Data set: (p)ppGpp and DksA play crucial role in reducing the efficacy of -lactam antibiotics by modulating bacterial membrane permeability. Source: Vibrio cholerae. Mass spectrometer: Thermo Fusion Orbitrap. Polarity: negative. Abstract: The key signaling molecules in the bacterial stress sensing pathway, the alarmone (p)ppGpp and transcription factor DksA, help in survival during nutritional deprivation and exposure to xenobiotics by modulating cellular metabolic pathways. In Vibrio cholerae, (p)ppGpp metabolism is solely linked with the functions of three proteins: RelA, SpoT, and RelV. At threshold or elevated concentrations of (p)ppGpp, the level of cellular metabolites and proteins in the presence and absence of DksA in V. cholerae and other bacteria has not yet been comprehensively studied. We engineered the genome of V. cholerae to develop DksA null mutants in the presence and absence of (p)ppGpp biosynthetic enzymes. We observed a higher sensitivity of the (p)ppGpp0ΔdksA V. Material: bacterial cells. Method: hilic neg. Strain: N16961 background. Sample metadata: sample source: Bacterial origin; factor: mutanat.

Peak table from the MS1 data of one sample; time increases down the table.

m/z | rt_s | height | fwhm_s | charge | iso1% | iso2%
116.928 | 459 | 2.1e4 | 67 | - | - | -
442.935 | 459 | 1.7e4 | 19 | - | - | -
336.945 | 459 | 1.6e4 | 21 | - | - | -
320.914 | 459 | 1.4e4 | 19 | - | - | -
540.913 | 459 | 1.2e4 | 35 | - | - | -
582.897 | 459 | 1.2e4 | 14 | - | - | -
622.916 | 459 | 1.0e4 | 23 | - | - | -
564.931 | 459 | 9.8e3 | 16 | - | - | -
540.887 | 459 | 6.5e3 | 18 | - | - | -
360.907 | 459 | 6.0e3 | 14 | - | - | -
225.186 | 459 | 6.0e3 | 113 | - | - | -
548.900 | 459 | 5.8e3 | 16 | - | - | -
638.864 | 459 | 5.2e3 | 19 | - | - | -
502.892 | 459 | 4.9e3 | 23 | - | - | -
622.890 | 459 | 4.9e3 | 12 | - | - | -
584.895 | 459 | 4.8e3 | 9 | - | - | -
133.014 | 460 | 5.0e4 | 11 | - | - | -
400.925 | 460 | 1.3e4 | 25 | - | - | -
458.967 | 460 | 1.2e4 | 27 | - | - | -
240.908 | 460 | 9.0e3 | 27 | - | - | -
458.884 | 460 | 8.7e3 | 16 | - | - | -
384.894 | 460 | 8.5e3 | 27 | - | - | -
376.880 | 460 | 7.3e3 | 37 | - | - | -
580.905 | 460 | 6.8e3 | 35 | - | - | -
564.874 | 460 | 6.8e3 | 23 | - | - | -
322.911 | 460 | 6.7e3 | 14 | - | - | -
298.932 | 460 | 6.6e3 | 35 | - | - | -
518.865 | 460 | 6.5e3 | 39 | - | - | -
278.903 | 460 | 6.4e3 | 16 | - | - | -
466.897 | 460 | 6.1e3 | 23 | - | - | -
622.833 | 460 | 5.4e3 | 18 | - | - | -
646.877 | 460 | 5.0e3 | 19 | - | - | -
221.067 | 460 | 4.6e3 | 27 | - | - | -
134.047 | 462 | 4.5e4 | 19 | - | - | -
360.932 | 462 | 2.6e4 | 46 | - | - | -
238.911 | 462 | 2.2e4 | 37 | - | - | -
318.922 | 462 | 1.8e4 | 35 | - | - | -
119.947 | 462 | 1.1e4 | 23 | - | - | -
473.218 | 462 | 9.3e3 | 85 | - | - | -
132.868 | 462 | 8.8e3 | 135 | - | - | -
259.023 | 462 | 8.3e3 | 71 | - | - | -
302.891 | 462 | 6.5e3 | 25 | - | - | -
196.900 | 462 | 6.1e3 | 34 | - | - | -
436.920 | 462 | 5.6e3 | 18 | - | - | -
143.978 | 462 | 5.3e3 | 71 | - | - | -
121.944 | 462 | 4.9e3 | 30 | - | - | -
434.922 | 464 | 1.1e4 | 25 | - | - | -
338.885 | 464 | 9.0e3 | 42 | - | - | -
338.943 | 464 | 6.5e3 | 32 | - | - | -
214.866 | 464 | 6.5e3 | 62 | - | - | -
375.249 | 464 | 6.4e3 | 112 | - | - | -
680.875 | 464 | 5.3e3 | 23 | - | - | -
394.846 | 464 | 4.8e3 | 28 | - | - | -
662.909 | 464 | 4.7e3 | 16 | - | - | -
417.322 | 466 | 1.3e4 | 230 | - | - | -
241.217 | 466 | 1.0e4 | 278 | - | - | -
516.868 | 466 | 9.5e3 | 43 | - | - | -
556.861 | 466 | 5.8e3 | 30 | - | - | -
135.895 | 466 | 5.6e3 | 120 | - | - | -
410.878 | 466 | 5.1e3 | 25 | - | - | -
372.864 | 466 | 4.8e3 | 35 | - | - | -
360.849 | 466 | 4.7e3 | 19 | - | - | -
396.909 | 466 | 4.7e3 | 37 | - | - | -
157.994 | 467 | 5.6e4 | 25 | - | - | -
376.964 | 467 | 2.0e4 | 35 | - | - | -
418.891 | 467 | 1.7e4 | 25 | - | - | -
78.959 | 467 | 1.1e4 | 80 | - | - | -
498.902 | 467 | 8.2e3 | 23 | - | - | -
312.843 | 467 | 7.5e3 | 53 | - | - | -
420.888 | 467 | 7.3e3 | 35 | - | - | -
127.076 | 467 | 6.6e3 | 124 | - | - | -
482.871 | 467 | 6.4e3 | 30 | - | - | -
426.023 | 467 | 5.2e3 | 57 | - | - | -
696.849 | 467 | 5.1e3 | 14 | - | - | -
638.807 | 467 | 5.0e3 | 21 | - | - | -
532.899 | 467 | 4.7e3 | 34 | - | - | -
254.942 | 469 | 1.2e4 | 39 | - | - | -
598.871 | 469 | 9.4e3 | 32 | - | - | -
614.846 | 469 | 8.7e3 | 44 | - | - | -
180.840 | 469 | 7.4e3 | 19 | - | - | -
638.890 | 469 | 6.4e3 | 71 | - | - | -
396.844 | 469 | 5.7e3 | 21 | - | - | -
498.845 | 469 | 5.4e3 | 60 | - | - | -
256.939 | 469 | 5.3e3 | 28 | - | - | -
574.828 | 469 | 5.3e3 | 18 | - | - | -
214.950 | 469 | 4.8e3 | 39 | - | - | -
134.894 | 471 | 3.7e4 | 58 | - | - | -
92.928 | 471 | 3.6e4 | 117 | - | - | -
458.910 | 471 | 1.3e4 | 51 | - | - | -
474.941 | 471 | 8.7e3 | 67 | - | - | -
474.858 | 471 | 7.4e3 | 35 | - | - | -
410.820 | 471 | 7.3e3 | 18 | - | - | -
129.019 | 471 | 5.8e3 | 159 | - | - | -
596.879 | 471 | 5.4e3 | 41 | - | - | -
111.009 | 471 | 5.3e3 | 57 | - | - | -
336.888 | 473 | 1.9e4 | 55 | - | - | -
228.205 | 473 | 1.6e4 | 463 | - | - | -
416.899 | 473 | 9.6e3 | 37 | - | - | -
392.854 | 473 | 8.6e3 | 51 | - | - | -
154.928 | 473 | 6.8e3 | 64 | - | - | -
